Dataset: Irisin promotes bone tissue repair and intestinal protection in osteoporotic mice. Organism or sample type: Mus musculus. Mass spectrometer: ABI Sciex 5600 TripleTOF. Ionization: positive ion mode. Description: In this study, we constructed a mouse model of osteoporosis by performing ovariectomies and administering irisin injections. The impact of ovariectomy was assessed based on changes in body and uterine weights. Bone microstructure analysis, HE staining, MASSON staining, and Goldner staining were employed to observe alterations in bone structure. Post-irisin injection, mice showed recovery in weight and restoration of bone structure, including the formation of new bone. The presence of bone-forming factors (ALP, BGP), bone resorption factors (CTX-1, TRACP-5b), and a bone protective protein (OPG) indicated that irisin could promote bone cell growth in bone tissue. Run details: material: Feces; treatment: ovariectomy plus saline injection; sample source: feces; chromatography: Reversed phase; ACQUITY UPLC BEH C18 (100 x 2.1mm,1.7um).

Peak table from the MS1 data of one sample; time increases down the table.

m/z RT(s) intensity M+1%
82.5377 32 6.1e6 -
203.5639 34 1.9e6 34
183.0505 35 1.6e6 -
217.9896 35 8.5e5 -
255.9391 35 2.2e6 -
244.9474 35 1.3e6 -
177.0074 35 8.8e5 -
92.5419 36 1.2e6 -
138.5110 37 1.6e6 -
190.9798 37 1.3e6 -
183.0621 37 9.3e5 -
92.5228 37 6.8e6 -
105.0037 37 6.7e6 13
95.5460 37 4.0e6 -
169.0462 37 3.9e6 -
146.0301 37 3.7e6 -
161.0298 37 2.7e6 -
102.5359 37 2.2e6 -
139.0181 37 2.1e6 -
227.9846 37 1.9e6 -
111.0394 37 1.9e6 -
91.5245 37 1.8e6 -
288.9563 37 1.4e6 -
138.0275 37 1.4e6 -
97.5341 37 1.2e6 -
90.0375 37 1.2e6 -
79.5162 37 1.2e6 -
147.0254 37 1.2e6 -
99.0510 37 1.1e6 -
192.0948 37 1.0e6 -
103.5484 37 1.0e6 -
158.0124 37 9.8e5 -
93.0393 37 9.7e5 -
144.9923 37 9.3e5 -
119.0361 37 8.6e5 -
91.5429 38 8.8e6 -
79.0186 38 6.9e6 -
118.0353 38 4.6e6 -
89.5455 38 4.4e6 -
119.0143 38 2.9e6 -
425.9526 38 2.8e6 -
142.0352 38 2.6e6 -
208.0822 38 2.3e6 -
400.9395 38 2.2e6 -
140.5260 38 2.1e6 -
140.0277 38 2.0e6 -
149.9532 38 1.9e6 -
87.9940 38 1.9e6 -
117.9979 38 1.6e6 -
125.5302 38 1.4e6 -
106.5393 38 1.4e6 -
128.5198 38 1.4e6 -
112.0595 38 1.3e6 -
114.0404 38 1.3e6 -
413.2133 38 1.3e6 -
78.5296 38 1.3e6 -
92.0433 38 1.2e6 -
401.9404 38 1.1e6 -
265.9307 38 1.0e6 -
125.0764 38 1.0e6 -
185.0662 38 1.0e6 -
231.1082 38 9.6e5 -
122.5736 38 9.5e5 -
111.5613 38 9.5e5 -
130.5573 38 9.4e5 -
416.9167 38 9.3e5 -
92.0405 39 8.6e6 -
98.5507 39 7.9e6 -
139.5274 39 6.8e6 -
268.9484 39 5.9e6 -
164.0671 39 5.6e6 13
127.0030 39 4.8e6 -
129.9794 39 4.6e6 -
119.0495 39 4.2e6 -
136.0082 39 3.8e6 -
156.0144 39 3.8e6 -
286.9591 39 3.4e6 -
201.9740 39 3.4e6 -
202.9710 39 3.3e6 -
269.9492 39 3.1e6 -
91.0251 39 2.9e6 -
89.1079 39 2.8e6 -
382.9287 39 2.7e6 -
101.0280 39 2.7e6 -
270.9457 39 2.4e6 -
245.9952 39 2.3e6 -
88.9909 39 2.3e6 -
165.0512 39 2.2e6 -
170.0414 39 2.2e6 -
310.9760 39 1.9e6 -
84.0349 39 1.8e6 -
395.9607 39 1.8e6 -
112.9788 39 1.8e6 -
311.9721 39 1.7e6 -
130.5221 39 1.7e6 -
114.0221 39 1.7e6 -
111.0062 39 1.6e6 -
263.9339 39 1.4e6 -
183.9635 39 1.4e6 -
426.9545 39 1.4e6 -
